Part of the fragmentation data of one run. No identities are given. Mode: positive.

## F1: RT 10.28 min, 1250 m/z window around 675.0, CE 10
84.97 / 999
136.07 / 191
142.17 / 224
186.24 / 278
201.06 / 531
242.30 / 654
279.12 / 581
415.27 / 330
447.29 / 208
519.32 / 700

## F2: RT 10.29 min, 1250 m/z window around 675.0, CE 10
84.97 / 999
98.97 / 173
136.07 / 220
142.17 / 231
186.24 / 278
201.06 / 520
242.30 / 663
279.12 / 592
415.27 / 252
519.32 / 326

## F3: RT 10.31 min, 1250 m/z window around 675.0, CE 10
84.97 / 999
98.97 / 180
136.07 / 232
142.17 / 240
186.24 / 280
201.06 / 502
242.30 / 704
279.12 / 568
415.27 / 199
519.32 / 212

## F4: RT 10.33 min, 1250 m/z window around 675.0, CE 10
84.97 / 999
98.97 / 187
136.07 / 239
142.17 / 211
186.24 / 272
201.06 / 518
242.30 / 659
279.12 / 616
388.26 / 194
692.45 / 208

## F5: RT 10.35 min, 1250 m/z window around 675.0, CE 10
84.97 / 999
186.24 / 279
201.06 / 527
242.30 / 673
279.12 / 583
388.26 / 286
389.28 / 273
459.29 / 222
692.45 / 354
692.95 / 243

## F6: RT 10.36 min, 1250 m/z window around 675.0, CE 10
84.97 / 999
186.24 / 265
201.06 / 516
242.30 / 610
279.12 / 586
387.27 / 315
388.26 / 353
389.28 / 444
459.29 / 298
692.45 / 288

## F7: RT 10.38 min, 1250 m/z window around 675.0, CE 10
84.97 / 999
201.06 / 560
242.30 / 630
279.12 / 610
283.18 / 304
387.27 / 361
388.26 / 284
389.28 / 538
459.30 / 352
563.35 / 270

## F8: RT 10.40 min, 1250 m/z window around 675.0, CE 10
84.97 / 828
201.06 / 437
242.30 / 530
279.12 / 483
283.18 / 335
387.27 / 327
389.28 / 509
459.30 / 368
563.35 / 999
564.36 / 291

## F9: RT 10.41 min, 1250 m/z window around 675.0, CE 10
84.97 / 489
151.04 / 160
201.06 / 249
242.30 / 297
279.12 / 291
387.27 / 249
389.28 / 377
459.30 / 247
563.35 / 999
564.36 / 297

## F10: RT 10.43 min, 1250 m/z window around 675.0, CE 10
84.97 / 649
201.06 / 326
242.31 / 409
279.12 / 385
387.27 / 323
389.28 / 629
459.29 / 345
469.28 / 217
563.35 / 999
564.36 / 292

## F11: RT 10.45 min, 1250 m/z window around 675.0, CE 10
84.97 / 920
201.06 / 478
242.30 / 543
279.12 / 538
387.27 / 455
389.28 / 999
459.30 / 463
469.28 / 568
563.35 / 665
714.46 / 303

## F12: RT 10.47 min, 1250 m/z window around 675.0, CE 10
84.97 / 939
201.06 / 478
242.30 / 559
279.12 / 534
387.27 / 497
389.28 / 999
459.30 / 452
469.28 / 524
563.35 / 325
714.46 / 293

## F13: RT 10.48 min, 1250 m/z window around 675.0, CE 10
84.97 / 854
186.24 / 209
201.06 / 419
242.30 / 504
279.12 / 493
387.27 / 416
389.28 / 999
390.29 / 212
459.30 / 355
469.28 / 244

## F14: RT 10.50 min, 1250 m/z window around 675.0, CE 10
84.97 / 746
186.24 / 177
201.06 / 373
242.30 / 398
279.12 / 416
387.27 / 257
389.28 / 999
390.29 / 207
459.30 / 263
491.32 / 164

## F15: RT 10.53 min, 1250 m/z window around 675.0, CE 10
84.97 / 718
136.07 / 155
186.24 / 184
201.06 / 410
242.31 / 433
279.12 / 442
344.24 / 264
389.28 / 999
390.29 / 233
459.30 / 178

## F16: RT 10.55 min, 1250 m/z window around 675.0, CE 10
84.97 / 915
136.07 / 195
186.24 / 230
201.06 / 483
242.30 / 507
279.12 / 547
389.28 / 999
390.29 / 224
607.38 / 223
736.48 / 202

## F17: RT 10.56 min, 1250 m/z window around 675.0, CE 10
84.97 / 941
186.24 / 213
201.06 / 491
242.30 / 519
279.12 / 537
389.28 / 918
503.33 / 208
607.38 / 999
608.39 / 317
736.48 / 226

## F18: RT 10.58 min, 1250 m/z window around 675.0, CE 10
84.97 / 557
136.07 / 121
186.24 / 144
201.06 / 280
242.30 / 314
279.12 / 349
389.28 / 515
503.32 / 152
607.38 / 999
608.39 / 314

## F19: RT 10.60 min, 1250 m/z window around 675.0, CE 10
84.97 / 742
136.07 / 160
186.24 / 173
201.06 / 386
242.30 / 401
279.12 / 443
389.28 / 541
503.33 / 227
607.38 / 999
608.39 / 332

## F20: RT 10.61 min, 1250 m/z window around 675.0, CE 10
84.97 / 999
136.07 / 225
186.24 / 219
201.06 / 546
242.30 / 528
279.12 / 586
389.28 / 514
503.33 / 363
535.36 / 236
607.38 / 656

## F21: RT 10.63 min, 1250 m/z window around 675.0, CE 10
84.97 / 999
186.24 / 234
194.02 / 280
201.06 / 529
242.30 / 519
279.12 / 606
389.28 / 345
503.33 / 358
535.36 / 224
607.38 / 282

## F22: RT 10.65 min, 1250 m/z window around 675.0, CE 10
84.97 / 999
136.07 / 218
186.24 / 225
194.02 / 258
201.06 / 517
242.30 / 502
279.12 / 600
389.28 / 225
503.33 / 339
513.31 / 639

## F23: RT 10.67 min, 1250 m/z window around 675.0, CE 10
84.97 / 999
136.07 / 215
186.24 / 210
201.06 / 510
242.30 / 503
279.12 / 607
503.33 / 310
513.31 / 827
535.35 / 199
758.49 / 268

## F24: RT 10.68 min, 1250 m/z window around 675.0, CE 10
84.97 / 999
98.97 / 190
136.07 / 227
186.24 / 213
201.06 / 522
242.30 / 481
279.12 / 587
503.33 / 250
513.31 / 602
535.36 / 178

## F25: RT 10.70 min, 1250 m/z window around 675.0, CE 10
84.97 / 999
98.97 / 197
136.07 / 220
186.24 / 209
201.06 / 491
242.30 / 483
279.12 / 561
503.33 / 203
513.31 / 254
651.41 / 216

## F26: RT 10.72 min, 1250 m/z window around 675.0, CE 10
84.97 / 999
98.97 / 181
136.07 / 214
186.24 / 190
201.06 / 499
242.30 / 451
279.12 / 544
503.33 / 162
651.41 / 918
652.41 / 306

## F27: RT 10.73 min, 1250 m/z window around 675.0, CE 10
84.97 / 722
98.97 / 146
136.07 / 158
186.24 / 151
201.06 / 351
215.15 / 118
242.30 / 353
279.12 / 410
651.41 / 999
652.42 / 334

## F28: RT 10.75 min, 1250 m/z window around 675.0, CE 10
84.97 / 977
98.97 / 186
136.07 / 218
186.24 / 190
201.06 / 491
242.30 / 443
279.12 / 549
651.41 / 999
652.42 / 314
780.51 / 210

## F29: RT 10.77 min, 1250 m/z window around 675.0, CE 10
84.97 / 999
98.97 / 204
136.07 / 226
186.24 / 201
201.06 / 491
242.31 / 442
279.12 / 583
547.35 / 160
651.41 / 480
780.51 / 161

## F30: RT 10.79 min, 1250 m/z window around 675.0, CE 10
84.97 / 999
98.97 / 219
136.07 / 237
186.24 / 195
201.06 / 526
242.30 / 458
279.12 / 583
318.33 / 521
547.35 / 195
651.41 / 242

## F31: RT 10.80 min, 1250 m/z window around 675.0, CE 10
84.97 / 999
98.97 / 204
136.07 / 225
201.06 / 494
242.30 / 431
279.12 / 600
318.33 / 924
319.33 / 202
547.36 / 203
691.41 / 207

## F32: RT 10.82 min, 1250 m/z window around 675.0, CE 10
84.97 / 999
98.97 / 202
136.07 / 205
186.24 / 213
201.06 / 521
242.30 / 444
279.12 / 590
318.33 / 727
547.36 / 202
691.41 / 171

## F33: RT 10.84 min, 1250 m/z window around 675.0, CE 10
84.97 / 999
98.97 / 193
136.07 / 223
186.24 / 186
201.06 / 477
242.30 / 432
279.12 / 545
318.33 / 271
547.35 / 178
557.34 / 485

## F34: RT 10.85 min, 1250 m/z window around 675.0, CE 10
84.97 / 999
98.97 / 193
136.07 / 229
201.06 / 544
242.30 / 427
279.12 / 614
557.34 / 659
558.34 / 205
695.44 / 509
802.52 / 185

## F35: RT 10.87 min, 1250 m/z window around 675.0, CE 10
84.97 / 999
98.97 / 202
136.07 / 241
186.24 / 204
201.06 / 545
242.30 / 445
279.12 / 601
557.34 / 472
695.44 / 952
696.44 / 353

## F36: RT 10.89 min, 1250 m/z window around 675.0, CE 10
84.97 / 999
98.97 / 193
136.07 / 245
186.24 / 195
201.06 / 526
242.30 / 438
279.12 / 564
557.34 / 216
695.44 / 844
696.45 / 287

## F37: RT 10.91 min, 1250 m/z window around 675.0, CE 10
84.97 / 999
98.97 / 200
136.07 / 230
186.24 / 175
201.06 / 521
242.30 / 401
279.12 / 597
695.44 / 425
696.45 / 160
896.90 / 151

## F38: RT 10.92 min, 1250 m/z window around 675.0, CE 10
84.97 / 999
98.97 / 223
136.07 / 243
186.24 / 198
201.06 / 548
242.30 / 432
279.12 / 601
695.44 / 193
735.44 / 184
896.90 / 165

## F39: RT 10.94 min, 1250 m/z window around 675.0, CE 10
84.97 / 999
180.19 / 301
201.06 / 525
208.19 / 305
226.20 / 333
242.30 / 403
266.19 / 928
279.12 / 600
282.16 / 766
735.44 / 318

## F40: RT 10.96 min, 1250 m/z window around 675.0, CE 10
84.97 / 471
180.19 / 328
201.06 / 280
208.19 / 336
226.20 / 355
264.15 / 215
266.19 / 999
279.12 / 332
282.16 / 726
288.18 / 203

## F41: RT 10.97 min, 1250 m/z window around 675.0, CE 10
84.97 / 513
163.16 / 200
180.19 / 325
201.06 / 298
208.19 / 349
226.20 / 368
242.30 / 215
266.19 / 999
279.12 / 347
282.16 / 692

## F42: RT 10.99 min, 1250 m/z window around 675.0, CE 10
84.97 / 852
201.06 / 463
208.19 / 301
226.20 / 326
242.30 / 352
266.19 / 808
274.30 / 999
279.12 / 503
282.16 / 510
739.47 / 353

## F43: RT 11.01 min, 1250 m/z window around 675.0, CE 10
84.97 / 969
136.07 / 230
201.06 / 494
242.30 / 355
266.19 / 330
274.30 / 999
279.12 / 571
601.37 / 377
739.47 / 589
740.48 / 215

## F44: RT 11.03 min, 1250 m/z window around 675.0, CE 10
84.97 / 999
98.97 / 203
136.07 / 237
186.24 / 202
201.06 / 514
242.30 / 376
274.30 / 550
279.12 / 616
601.37 / 578
739.47 / 461

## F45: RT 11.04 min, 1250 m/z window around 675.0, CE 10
84.97 / 999
136.07 / 220
201.06 / 501
242.30 / 371
274.30 / 272
279.12 / 565
342.23 / 388
358.26 / 698
359.26 / 246
601.37 / 410

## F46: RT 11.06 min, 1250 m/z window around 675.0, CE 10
84.97 / 387
98.97 / 83
136.07 / 98
201.06 / 208
242.30 / 142
279.12 / 228
342.23 / 405
343.23 / 173
358.26 / 999
359.26 / 294

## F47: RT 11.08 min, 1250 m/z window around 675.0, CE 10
84.97 / 374
136.07 / 84
201.06 / 204
242.30 / 134
279.12 / 223
342.22 / 357
343.23 / 153
358.26 / 999
359.26 / 298
779.47 / 107

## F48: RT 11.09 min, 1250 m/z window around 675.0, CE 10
84.97 / 709
136.07 / 160
201.06 / 377
242.30 / 244
279.12 / 422
342.23 / 305
343.23 / 153
358.26 / 999
359.26 / 286
779.47 / 148

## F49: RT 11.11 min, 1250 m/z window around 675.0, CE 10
84.97 / 999
98.97 / 221
136.07 / 229
201.06 / 482
230.27 / 375
242.30 / 334
279.12 / 559
358.26 / 590
836.54 / 232
836.74 / 186

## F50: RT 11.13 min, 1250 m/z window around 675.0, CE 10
84.97 / 999
136.07 / 229
201.06 / 510
230.27 / 289
242.30 / 342
279.12 / 573
358.26 / 308
783.50 / 288
836.34 / 203
836.53 / 240

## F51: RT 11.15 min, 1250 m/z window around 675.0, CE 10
84.97 / 999
98.97 / 223
136.07 / 231
201.06 / 538
242.30 / 350
279.12 / 606
783.50 / 270
836.34 / 211
836.53 / 246
836.73 / 221

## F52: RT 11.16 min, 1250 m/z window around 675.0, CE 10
84.97 / 999
98.97 / 215
136.07 / 227
201.06 / 545
242.30 / 332
279.12 / 606
373.25 / 207
645.40 / 293
836.53 / 248
836.74 / 197

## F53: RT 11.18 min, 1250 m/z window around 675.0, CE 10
84.97 / 999
136.07 / 231
201.06 / 534
242.30 / 351
279.12 / 599
373.25 / 251
645.40 / 499
836.34 / 215
836.53 / 265
1279.02 / 250

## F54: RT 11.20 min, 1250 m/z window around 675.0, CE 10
84.97 / 999
136.07 / 245
201.06 / 558
242.30 / 366
279.12 / 629
290.29 / 285
373.25 / 296
645.40 / 404
1279.03 / 262
1279.17 / 290

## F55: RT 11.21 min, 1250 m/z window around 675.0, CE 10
84.97 / 999
98.97 / 218
201.06 / 503
242.31 / 348
279.12 / 582
290.29 / 244
371.24 / 250
373.25 / 351
1279.02 / 234
1279.17 / 220

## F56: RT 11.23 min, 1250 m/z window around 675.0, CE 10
84.97 / 999
98.97 / 212
136.07 / 223
201.06 / 512
242.30 / 333
279.12 / 602
371.24 / 240
373.25 / 375
1279.16 / 204
1279.30 / 198

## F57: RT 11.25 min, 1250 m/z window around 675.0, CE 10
84.97 / 999
98.97 / 213
136.07 / 218
186.24 / 172
201.06 / 525
242.30 / 346
279.12 / 557
371.24 / 252
373.25 / 336
1279.17 / 170

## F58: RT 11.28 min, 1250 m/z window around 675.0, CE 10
84.97 / 999
98.97 / 233
124.97 / 133
136.07 / 221
186.24 / 157
201.06 / 572
242.30 / 337
279.12 / 602
371.24 / 171
373.25 / 264

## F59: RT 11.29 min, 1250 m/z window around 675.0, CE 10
84.97 / 999
98.97 / 246
136.07 / 223
186.24 / 172
201.06 / 549
214.27 / 242
242.30 / 313
250.20 / 145
279.12 / 608
373.25 / 215

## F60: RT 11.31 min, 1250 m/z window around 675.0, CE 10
84.97 / 999
98.97 / 226
136.07 / 244
201.06 / 519
214.27 / 554
242.30 / 313
250.20 / 187
279.12 / 606
577.37 / 175
689.43 / 283

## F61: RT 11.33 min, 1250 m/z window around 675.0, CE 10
84.97 / 999
98.97 / 225
136.07 / 218
186.24 / 158
201.06 / 539
214.27 / 610
242.30 / 320
250.20 / 253
279.12 / 585
689.43 / 407

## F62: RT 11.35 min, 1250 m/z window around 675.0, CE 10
84.97 / 999
98.97 / 216
136.07 / 219
201.06 / 506
214.27 / 477
242.30 / 317
250.20 / 306
256.32 / 209
279.12 / 586
689.43 / 315

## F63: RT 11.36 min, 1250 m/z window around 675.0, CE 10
84.97 / 999
98.97 / 232
136.07 / 230
186.24 / 165
201.06 / 552
214.27 / 369
242.30 / 317
250.20 / 361
279.12 / 630
689.43 / 143

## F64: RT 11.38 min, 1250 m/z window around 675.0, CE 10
84.97 / 999
98.97 / 235
124.97 / 139
136.07 / 228
186.24 / 156
201.06 / 543
214.27 / 240
242.30 / 320
250.20 / 399
279.12 / 607

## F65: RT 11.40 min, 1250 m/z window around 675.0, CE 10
84.97 / 999
88.03 / 173
98.97 / 235
136.07 / 219
201.06 / 526
214.27 / 186
242.30 / 307
250.20 / 423
279.12 / 607
316.96 / 230

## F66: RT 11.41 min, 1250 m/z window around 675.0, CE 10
84.97 / 999
88.03 / 262
98.97 / 233
136.07 / 233
201.06 / 545
242.30 / 301
250.20 / 427
279.12 / 593
316.96 / 440
318.95 / 251

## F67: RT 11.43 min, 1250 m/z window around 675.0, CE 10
84.97 / 999
88.03 / 347
98.97 / 235
136.07 / 243
201.06 / 516
242.30 / 318
250.20 / 490
279.12 / 605
316.96 / 519
318.95 / 298

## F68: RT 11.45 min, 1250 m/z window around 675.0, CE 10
84.97 / 999
88.03 / 322
201.06 / 564
242.31 / 324
250.20 / 460
279.12 / 609
316.96 / 505
318.95 / 291
971.11 / 277
971.36 / 327

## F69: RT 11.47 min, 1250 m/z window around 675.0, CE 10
84.97 / 999
201.06 / 581
242.30 / 328
250.20 / 466
279.12 / 625
316.96 / 408
733.46 / 320
971.11 / 488
971.36 / 520
971.61 / 452

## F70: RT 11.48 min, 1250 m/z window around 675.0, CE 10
84.97 / 999
201.06 / 547
242.30 / 318
250.20 / 413
279.12 / 601
970.87 / 303
971.11 / 617
971.36 / 669
971.61 / 505
971.86 / 337

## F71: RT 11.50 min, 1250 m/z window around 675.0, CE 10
84.97 / 999
201.06 / 514
230.27 / 393
242.30 / 286
250.20 / 341
279.12 / 586
971.11 / 544
971.37 / 624
971.61 / 488
971.86 / 286

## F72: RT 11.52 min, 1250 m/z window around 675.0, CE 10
84.97 / 999
201.06 / 581
230.27 / 493
242.30 / 330
250.20 / 281
279.12 / 649
971.11 / 458
971.36 / 498
971.61 / 399
971.87 / 271

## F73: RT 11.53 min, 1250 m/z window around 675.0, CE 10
84.97 / 575
201.06 / 312
230.27 / 184
242.30 / 175
279.12 / 347
356.24 / 654
357.25 / 218
372.28 / 999
373.28 / 332
971.37 / 201

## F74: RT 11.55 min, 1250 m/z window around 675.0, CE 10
84.97 / 133
201.06 / 76
242.30 / 41
279.12 / 80
340.21 / 41
356.24 / 463
357.25 / 144
372.28 / 999
373.28 / 290
374.28 / 45

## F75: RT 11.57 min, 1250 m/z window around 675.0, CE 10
84.97 / 114
201.06 / 62
242.30 / 34
279.12 / 69
340.21 / 34
356.24 / 386
357.25 / 124
372.28 / 999
373.28 / 284
374.28 / 39

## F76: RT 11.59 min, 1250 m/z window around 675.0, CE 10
84.97 / 219
98.97 / 52
201.06 / 109
242.30 / 65
279.12 / 128
356.24 / 365
357.25 / 118
372.28 / 999
373.28 / 291
447.33 / 76

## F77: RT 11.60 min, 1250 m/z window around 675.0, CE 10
84.97 / 513
98.97 / 136
149.04 / 170
201.06 / 270
242.31 / 159
279.12 / 300
356.24 / 354
372.28 / 999
373.28 / 300
447.33 / 224

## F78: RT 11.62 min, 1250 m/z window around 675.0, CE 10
84.97 / 612
149.04 / 999
163.05 / 351
189.04 / 427
201.06 / 359
245.10 / 483
279.12 / 410
307.07 / 349
372.28 / 658
447.33 / 336

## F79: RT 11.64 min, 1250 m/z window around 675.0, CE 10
84.97 / 244
121.04 / 306
149.04 / 999
163.05 / 396
168.01 / 217
189.04 / 398
233.03 / 284
245.10 / 467
307.08 / 388
491.33 / 240

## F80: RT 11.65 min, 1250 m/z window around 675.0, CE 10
84.97 / 222
121.04 / 307
149.04 / 999
163.05 / 413
168.01 / 250
189.04 / 367
233.03 / 272
245.10 / 482
307.08 / 396
491.33 / 255

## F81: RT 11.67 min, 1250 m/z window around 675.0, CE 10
84.97 / 331
121.04 / 295
149.04 / 999
163.05 / 438
189.04 / 355
233.03 / 283
245.10 / 516
279.12 / 221
307.07 / 388
447.33 / 336

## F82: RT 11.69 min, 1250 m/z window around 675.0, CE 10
84.97 / 613
121.04 / 302
149.04 / 999
163.05 / 440
189.04 / 337
201.06 / 321
245.10 / 569
279.12 / 359
307.07 / 374
447.33 / 597

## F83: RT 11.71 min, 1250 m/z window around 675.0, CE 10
84.97 / 941
121.04 / 320
149.04 / 999
163.05 / 462
189.04 / 361
201.06 / 554
245.10 / 564
279.12 / 599
307.08 / 364
447.33 / 955

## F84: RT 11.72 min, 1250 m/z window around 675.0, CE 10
84.97 / 920
149.04 / 790
163.05 / 347
201.06 / 578
242.30 / 301
245.10 / 436
279.12 / 628
307.07 / 275
309.16 / 371
447.33 / 999

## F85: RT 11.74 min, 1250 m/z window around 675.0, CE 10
84.97 / 999
98.97 / 260
149.04 / 619
163.05 / 287
201.06 / 580
242.30 / 286
245.10 / 346
279.12 / 673
309.16 / 955
447.33 / 977

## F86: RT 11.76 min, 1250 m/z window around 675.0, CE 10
84.97 / 964
98.97 / 257
149.04 / 514
201.06 / 586
242.31 / 299
245.10 / 283
279.12 / 668
309.16 / 999
417.28 / 232
447.33 / 784

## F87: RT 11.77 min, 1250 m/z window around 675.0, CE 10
84.97 / 999
98.97 / 255
149.04 / 451
201.06 / 557
242.30 / 282
245.10 / 247
279.12 / 647
309.16 / 602
447.33 / 641
535.35 / 407

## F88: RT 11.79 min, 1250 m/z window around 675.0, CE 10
84.97 / 720
98.97 / 194
143.12 / 169
149.04 / 287
201.06 / 410
242.31 / 193
279.12 / 456
447.33 / 372
535.35 / 999
536.36 / 274

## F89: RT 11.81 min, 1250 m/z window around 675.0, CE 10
84.97 / 547
98.97 / 136
143.12 / 174
149.04 / 191
201.06 / 281
242.30 / 142
279.12 / 328
447.33 / 204
535.35 / 999
536.36 / 279

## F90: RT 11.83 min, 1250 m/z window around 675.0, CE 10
84.97 / 759
98.97 / 202
136.07 / 164
149.04 / 231
201.06 / 411
242.30 / 219
279.12 / 454
447.33 / 209
535.35 / 999
536.36 / 280

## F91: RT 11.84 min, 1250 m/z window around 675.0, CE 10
84.97 / 999
98.97 / 289
136.07 / 245
149.04 / 283
201.06 / 605
242.30 / 303
279.12 / 629
417.28 / 197
447.33 / 207
535.36 / 626

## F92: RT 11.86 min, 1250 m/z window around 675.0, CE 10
84.97 / 999
98.97 / 263
133.08 / 299
149.04 / 248
201.06 / 563
242.30 / 301
279.12 / 625
413.25 / 318
469.22 / 263
535.35 / 268

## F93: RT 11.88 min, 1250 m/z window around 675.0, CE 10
84.97 / 999
98.97 / 280
133.08 / 286
136.07 / 217
149.04 / 238
201.06 / 544
242.30 / 306
279.12 / 619
413.25 / 298
469.22 / 251

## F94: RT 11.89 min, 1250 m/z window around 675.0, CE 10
84.97 / 999
98.97 / 283
133.08 / 157
136.07 / 186
149.04 / 203
201.06 / 522
225.21 / 204
242.30 / 276
279.12 / 579
417.28 / 220

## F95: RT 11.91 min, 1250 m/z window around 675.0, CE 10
84.97 / 999
98.97 / 282
136.07 / 236
149.04 / 219
201.06 / 586
242.30 / 293
279.12 / 662
417.28 / 226
535.34 / 182
579.39 / 244

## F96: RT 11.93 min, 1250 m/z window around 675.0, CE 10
84.97 / 939
98.97 / 257
136.07 / 192
201.06 / 476
242.30 / 266
279.12 / 547
417.28 / 173
535.34 / 210
579.39 / 999
580.39 / 320

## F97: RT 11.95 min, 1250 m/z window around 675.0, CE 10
84.97 / 514
98.97 / 153
143.12 / 164
201.06 / 280
242.30 / 146
279.12 / 309
461.31 / 113
579.38 / 999
580.39 / 300
1056.33 / 99

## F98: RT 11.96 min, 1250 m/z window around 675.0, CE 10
84.97 / 612
201.06 / 305
270.34 / 391
279.12 / 350
461.31 / 180
579.39 / 999
580.39 / 310
1056.32 / 324
1056.66 / 297
1056.99 / 208

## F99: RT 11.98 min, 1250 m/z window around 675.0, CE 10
84.97 / 999
201.06 / 549
242.30 / 291
270.34 / 840
279.12 / 599
579.38 / 927
1056.00 / 369
1056.33 / 664
1056.66 / 627
1056.99 / 413

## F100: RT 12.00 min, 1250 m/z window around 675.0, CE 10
84.97 / 999
201.06 / 554
242.30 / 288
270.34 / 473
279.12 / 607
579.39 / 380
1055.99 / 290
1056.33 / 495
1056.66 / 441
1057.00 / 310

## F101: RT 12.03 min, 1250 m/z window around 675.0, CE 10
84.97 / 999
98.97 / 287
136.07 / 195
186.24 / 169
201.06 / 541
242.30 / 289
270.34 / 191
279.12 / 619
457.28 / 218
1056.66 / 168

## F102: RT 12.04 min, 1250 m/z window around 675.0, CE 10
84.97 / 999
98.97 / 299
136.07 / 207
186.24 / 165
201.06 / 607
242.30 / 293
279.12 / 649
365.19 / 173
457.28 / 203
623.42 / 189

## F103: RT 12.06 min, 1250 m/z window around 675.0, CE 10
84.97 / 999
98.97 / 295
136.07 / 228
201.06 / 563
242.30 / 290
279.12 / 670
623.41 / 923
624.42 / 302
1208.15 / 195
1208.27 / 197

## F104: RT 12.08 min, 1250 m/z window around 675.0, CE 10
84.97 / 631
98.97 / 183
143.12 / 151
201.06 / 338
242.30 / 174
279.12 / 386
623.41 / 999
624.42 / 337
1208.14 / 135
1208.25 / 143

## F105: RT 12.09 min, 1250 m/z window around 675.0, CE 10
84.97 / 721
98.97 / 197
201.06 / 382
242.31 / 205
279.12 / 423
623.41 / 999
624.42 / 330
1208.04 / 157
1208.14 / 162
1208.37 / 173

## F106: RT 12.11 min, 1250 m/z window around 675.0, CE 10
84.97 / 999
98.97 / 289
136.07 / 183
201.06 / 542
242.30 / 265
279.12 / 598
505.34 / 191
623.42 / 716
624.42 / 236
1208.04 / 199

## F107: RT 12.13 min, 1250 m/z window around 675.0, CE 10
84.97 / 999
98.97 / 291
133.08 / 234
136.07 / 213
201.06 / 563
242.30 / 286
279.12 / 656
505.34 / 293
623.41 / 298
1208.03 / 196

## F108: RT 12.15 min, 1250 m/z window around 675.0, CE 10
84.97 / 999
98.97 / 298
133.08 / 247
136.07 / 205
201.06 / 565
242.30 / 290
279.12 / 625
469.22 / 222
505.34 / 221
635.42 / 190

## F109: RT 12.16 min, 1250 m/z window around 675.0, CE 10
84.97 / 999
98.97 / 281
133.08 / 202
136.07 / 215
186.24 / 155
201.06 / 554
242.30 / 286
279.12 / 648
469.22 / 168
601.38 / 142

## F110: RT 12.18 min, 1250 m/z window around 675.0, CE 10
84.97 / 999
98.97 / 312
133.08 / 185
136.07 / 203
201.06 / 590
242.30 / 277
279.12 / 655
469.23 / 170
667.44 / 559
668.45 / 192

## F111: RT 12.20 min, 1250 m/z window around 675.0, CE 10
84.97 / 933
98.97 / 272
136.07 / 175
186.24 / 147
201.06 / 542
242.30 / 267
279.12 / 563
469.22 / 145
667.44 / 999
668.45 / 353

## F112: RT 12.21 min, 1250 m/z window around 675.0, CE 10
84.97 / 999
98.97 / 293
136.07 / 185
186.24 / 144
201.06 / 560
242.30 / 280
279.12 / 571
349.21 / 150
667.44 / 938
668.45 / 335

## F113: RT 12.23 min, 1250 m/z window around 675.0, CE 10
84.97 / 999
98.97 / 308
136.07 / 199
186.24 / 155
201.06 / 532
242.30 / 275
279.12 / 606
667.45 / 517
668.44 / 180
679.44 / 140

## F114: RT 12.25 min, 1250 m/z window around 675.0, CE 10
84.97 / 999
98.97 / 295
100.96 / 142
136.07 / 206
186.24 / 171
201.06 / 554
242.30 / 279
279.12 / 617
667.45 / 230
679.44 / 162

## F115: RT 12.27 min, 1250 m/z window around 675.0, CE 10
84.97 / 999
98.97 / 300
136.07 / 204
186.24 / 145
201.06 / 535
242.30 / 271
279.12 / 640
393.24 / 142
431.30 / 203
549.37 / 165

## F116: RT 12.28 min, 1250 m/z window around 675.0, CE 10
84.97 / 999
98.97 / 310
136.07 / 193
186.24 / 159
201.06 / 532
242.30 / 273
279.12 / 607
431.30 / 395
451.21 / 145
549.37 / 150

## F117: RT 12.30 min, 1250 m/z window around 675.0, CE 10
84.97 / 999
91.06 / 708
98.97 / 310
201.06 / 535
212.25 / 305
242.30 / 260
279.12 / 579
304.33 / 890
431.30 / 500
711.48 / 446

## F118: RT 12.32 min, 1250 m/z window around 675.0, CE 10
84.97 / 273
91.06 / 534
98.97 / 80
201.06 / 143
212.25 / 308
279.12 / 162
304.33 / 999
305.33 / 241
431.30 / 181
711.47 / 161

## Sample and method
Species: Homo sapiens
Mass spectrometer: Waters Xevo-G2-S
Extract: 80% methanol
Medium: TexMACS with IL-7, IL-15 and 3% human serum
Clinical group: healthy donor
Material: T cells
Genotype: untransduced (no CAR)
This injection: sample source: Blood
Dataset: Metabolomic analysis of CAR T-cells and untransduced T-cells from healthy donor
